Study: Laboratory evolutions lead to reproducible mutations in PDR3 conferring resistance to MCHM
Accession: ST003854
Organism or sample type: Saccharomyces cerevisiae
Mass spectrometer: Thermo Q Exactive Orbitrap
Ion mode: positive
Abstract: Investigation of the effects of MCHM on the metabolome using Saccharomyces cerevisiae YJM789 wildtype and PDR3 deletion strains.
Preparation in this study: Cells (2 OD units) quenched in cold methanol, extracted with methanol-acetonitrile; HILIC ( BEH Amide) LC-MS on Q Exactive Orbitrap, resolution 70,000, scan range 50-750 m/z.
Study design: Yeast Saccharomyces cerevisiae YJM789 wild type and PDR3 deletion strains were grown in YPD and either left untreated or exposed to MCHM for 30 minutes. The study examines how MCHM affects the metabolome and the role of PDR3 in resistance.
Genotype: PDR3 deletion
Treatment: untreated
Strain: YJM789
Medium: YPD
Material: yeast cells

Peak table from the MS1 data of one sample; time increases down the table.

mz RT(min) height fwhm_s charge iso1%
211.133 4.10 7.3e4 47 - -
167.107 4.10 6.0e4 21 - -
83.072 4.12 3.6e5 7 - -
369.352 4.12 2.2e5 9 1 33
303.290 4.12 6.2e4 13 - -
419.316 4.12 5.6e4 15 - -
284.295 4.12 5.4e4 14 - -
286.165 4.12 4.3e4 6 - -
83.064 4.13 9.3e5 8 - -
60.046 4.13 1.1e5 10 - -
59.050 4.13 5.4e4 16 - -
213.113 4.13 5.4e4 17 - -
549.406 4.13 5.1e4 11 - -
269.138 4.13 4.9e4 13 - -
310.223 4.13 4.6e4 8 - -
391.342 4.13 3.9e4 5 - -
285.133 4.14 1.5e5 9 - -
305.137 4.14 8.7e4 22 - -
345.154 4.14 8.4e4 10 - -
62.047 4.14 7.2e4 9 - -
197.118 4.14 7.1e4 30 - -
127.076 4.14 4.9e4 6 - -
408.223 4.14 4.4e4 5 - -
373.186 4.16 3.0e5 10 1 19
199.170 4.16 6.6e4 19 - -
125.097 4.16 6.2e4 11 - -
288.181 4.16 5.7e4 10 - -
224.186 4.16 5.0e4 12 - -
292.176 4.16 3.8e4 5 - -
303.144 4.17 1.4e5 10 - -
129.128 4.17 5.7e4 14 - -
369.226 4.17 5.4e4 13 - -
89.072 4.18 9.4e4 26 - -
227.128 4.18 7.5e4 59 - -
239.165 4.18 6.1e4 19 - -
537.536 4.20 6.3e4 17 - -
163.133 4.20 4.6e4 6 - -
434.239 4.20 4.5e4 11 - -
195.138 4.21 6.0e4 18 - -
503.335 4.21 4.9e4 4 - -
229.166 4.22 3.0e5 28 - -
177.135 4.22 5.9e4 14 - -
143.082 4.22 5.6e4 13 - -
398.239 4.22 4.7e4 12 - -
221.186 4.24 1.3e5 24 - -
139.112 4.25 6.6e4 27 - -
289.238 4.25 6.2e4 27 - -
384.347 4.25 6.2e4 10 - -
57.070 4.25 5.7e4 14 - -
157.097 4.25 5.6e4 36 - -
364.269 4.25 5.6e4 6 - -
265.112 4.26 4.2e5 26 1 12
120.081 4.26 9.4e4 46 - -
233.079 4.26 8.3e4 39 - -
277.105 4.26 7.9e4 38 - -
114.074 4.26 6.9e4 31 - -
125.108 4.26 6.3e4 6 - -
195.161 4.28 1.8e5 29 - -
247.177 4.28 7.4e4 15 - -
98.097 4.28 5.4e4 22 - -
269.176 4.29 6.9e4 50 - -
72.045 4.29 6.6e4 58 - -
122.082 4.29 6.5e4 12 - -
122.072 4.29 6.4e4 18 - -
120.056 4.29 5.7e4 5 - -
89.060 4.29 5.6e4 15 - -
283.167 4.30 7.7e4 28 - -
408.332 4.30 5.3e4 9 - -
321.131 4.32 8.1e4 20 - -
258.110 4.32 7.3e4 23 - -
132.532 4.32 6.5e4 5 - -
131.101 4.32 5.6e4 11 - -
314.196 4.32 5.4e4 11 - -
83.064 4.33 3.5e5 22 - -
158.041 4.33 1.0e5 36 - -
106.014 4.33 9.6e4 35 - -
158.118 4.33 6.9e4 48 - -
298.186 4.33 6.4e4 9 - -
121.065 4.33 5.7e4 17 - -
358.223 4.33 4.9e4 5 - -
136.076 4.33 4.9e4 6 - -
155.118 4.33 4.9e4 5 - -
133.106 4.34 9.3e4 42 - -
391.342 4.36 6.5e4 14 - -
408.223 4.36 6.5e4 9 - -
119.086 4.36 6.2e4 10 - -
61.049 4.37 1.6e5 12 - -
445.293 4.37 5.8e4 25 - -
195.088 4.38 7.7e4 44 - -
157.046 4.38 6.9e4 18 - -
342.271 4.40 7.5e4 20 - -
270.192 4.40 5.9e4 10 - -
123.092 4.40 5.9e4 33 - -
295.152 4.40 5.4e4 6 - -
110.522 4.41 1.2e5 11 - -
338.218 4.41 5.9e4 27 - -
145.097 4.41 5.7e4 12 - -
366.249 4.41 5.2e4 16 - -
83.072 4.42 1.0e5 5 - -
344.207 4.42 5.4e4 10 - -
